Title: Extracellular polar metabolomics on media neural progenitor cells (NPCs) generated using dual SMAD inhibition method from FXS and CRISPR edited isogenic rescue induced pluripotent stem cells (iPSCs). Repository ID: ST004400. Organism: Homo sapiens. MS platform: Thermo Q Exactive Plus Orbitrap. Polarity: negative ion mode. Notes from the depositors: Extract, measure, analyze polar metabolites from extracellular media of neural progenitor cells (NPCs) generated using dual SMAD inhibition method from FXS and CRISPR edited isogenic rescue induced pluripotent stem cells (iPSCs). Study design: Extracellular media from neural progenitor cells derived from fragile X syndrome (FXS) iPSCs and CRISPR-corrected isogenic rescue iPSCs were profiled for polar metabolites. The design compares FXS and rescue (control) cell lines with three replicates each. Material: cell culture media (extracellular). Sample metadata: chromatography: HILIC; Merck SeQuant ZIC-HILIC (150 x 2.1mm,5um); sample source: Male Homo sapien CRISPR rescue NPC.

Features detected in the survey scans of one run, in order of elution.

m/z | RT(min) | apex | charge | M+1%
84.019 | 0.11 | 9.5e4 | - | -
106.043 | 0.11 | 8.6e4 | - | -
187.073 | 0.11 | 8.1e4 | - | -
181.071 | 0.11 | 7.5e4 | - | -
175.025 | 0.11 | 6.1e4 | - | -
154.061 | 0.13 | 8.4e4 | - | -
123.030 | 0.13 | 8.2e4 | - | -
160.070 | 0.13 | 7.0e4 | - | -
94.976 | 0.16 | 6.9e4 | - | -
137.054 | 0.20 | 7.9e4 | - | -
180.041 | 0.20 | 7.8e4 | - | -
181.050 | 0.25 | 6.3e4 | - | -
108.032 | 0.28 | 8.8e4 | - | -
132.039 | 0.28 | 8.3e4 | - | -
131.043 | 0.28 | 7.7e4 | - | -
172.051 | 0.28 | 7.6e4 | - | -
181.071 | 0.28 | 6.4e4 | - | -
130.035 | 0.28 | 5.9e4 | - | -
73.016 | 0.30 | 6.2e4 | - | -
164.071 | 0.30 | 6.0e4 | - | -
206.068 | 0.30 | 5.9e4 | - | -
164.065 | 0.30 | 5.9e4 | - | -
152.038 | 0.35 | 8.7e4 | - | -
119.043 | 0.35 | 7.4e4 | - | -
116.958 | 0.37 | 7.2e4 | - | -
154.050 | 0.42 | 7.3e4 | - | -
126.030 | 0.42 | 6.0e4 | - | -
148.039 | 0.47 | 6.4e4 | - | -
92.032 | 0.49 | 8.1e4 | - | -
95.984 | 0.49 | 6.5e4 | - | -
143.070 | 0.49 | 5.8e4 | - | -
158.054 | 0.52 | 1.0e5 | - | -
170.046 | 0.52 | 9.9e4 | - | -
218.104 | 0.52 | 9.5e4 | - | -
106.048 | 0.52 | 7.5e4 | - | -
127.003 | 0.52 | 7.3e4 | - | -
197.082 | 0.52 | 7.1e4 | - | -
144.019 | 0.52 | 6.3e4 | - | -
169.061 | 0.52 | 5.9e4 | - | -
121.059 | 0.54 | 7.2e4 | - | -
219.088 | 0.54 | 6.3e4 | - | -
167.034 | 0.54 | 6.2e4 | - | -
204.052 | 0.54 | 6.0e4 | - | -
192.077 | 0.54 | 5.8e4 | - | -
84.019 | 0.56 | 9.7e4 | - | -
106.043 | 0.56 | 9.5e4 | - | -
149.082 | 0.56 | 7.3e4 | - | -
83.032 | 0.56 | 6.8e4 | - | -
103.002 | 0.56 | 6.3e4 | - | -
187.081 | 0.56 | 6.1e4 | - | -
79.029 | 0.64 | 1.2e5 | - | -
149.071 | 0.64 | 8.8e4 | - | -
188.038 | 0.64 | 7.8e4 | - | -
153.066 | 0.64 | 7.5e4 | - | -
167.045 | 0.64 | 6.9e4 | - | -
76.987 | 0.64 | 6.6e4 | - | -
126.030 | 0.64 | 6.2e4 | - | -
181.061 | 0.66 | 7.3e4 | - | -
186.041 | 0.66 | 6.8e4 | - | -
170.046 | 0.66 | 6.7e4 | - | -
149.993 | 0.68 | 7.5e4 | - | -
187.073 | 0.68 | 6.8e4 | - | -
146.045 | 0.68 | 6.3e4 | - | -
175.025 | 0.68 | 6.3e4 | - | -
122.054 | 0.71 | 6.9e4 | - | -
145.061 | 0.71 | 5.9e4 | - | -
92.974 | 0.73 | 8.1e4 | - | -
105.018 | 0.76 | 1.2e5 | - | -
165.018 | 0.78 | 6.3e4 | - | -
106.043 | 0.81 | 7.4e4 | - | -
146.046 | 0.81 | 7.3e4 | - | -
168.049 | 0.81 | 7.0e4 | - | -
181.051 | 0.81 | 6.5e4 | - | -
134.972 | 0.81 | 6.2e4 | - | -
155.045 | 0.83 | 7.8e4 | - | -
116.958 | 0.83 | 7.6e4 | - | -
164.115 | 0.83 | 6.3e4 | - | -
114.935 | 0.85 | 7.0e4 | - | -
197.092 | 0.85 | 6.6e4 | - | -
181.071 | 0.85 | 6.2e4 | - | -
113.023 | 0.88 | 6.8e5 | - | -
138.055 | 0.88 | 6.9e4 | - | -
117.045 | 0.90 | 1.1e5 | - | -
172.070 | 0.90 | 1.1e5 | - | -
201.089 | 0.90 | 1.1e5 | - | -
115.029 | 0.90 | 1.1e5 | - | -
172.051 | 0.90 | 1.0e5 | - | -
160.070 | 0.90 | 8.8e4 | - | -
178.072 | 0.90 | 7.9e4 | - | -
149.071 | 0.90 | 7.1e4 | - | -
204.052 | 0.90 | 7.0e4 | - | -
187.073 | 0.90 | 7.0e4 | - | -
95.984 | 0.90 | 7.0e4 | - | -
174.041 | 0.90 | 6.9e4 | - | -
141.029 | 0.90 | 6.5e4 | - | -
76.003 | 0.93 | 3.0e5 | - | -
97.003 | 0.93 | 1.8e5 | - | -
100.998 | 0.93 | 1.2e5 | - | -
115.014 | 0.93 | 1.2e5 | - | -
123.066 | 0.93 | 9.8e4 | - | -
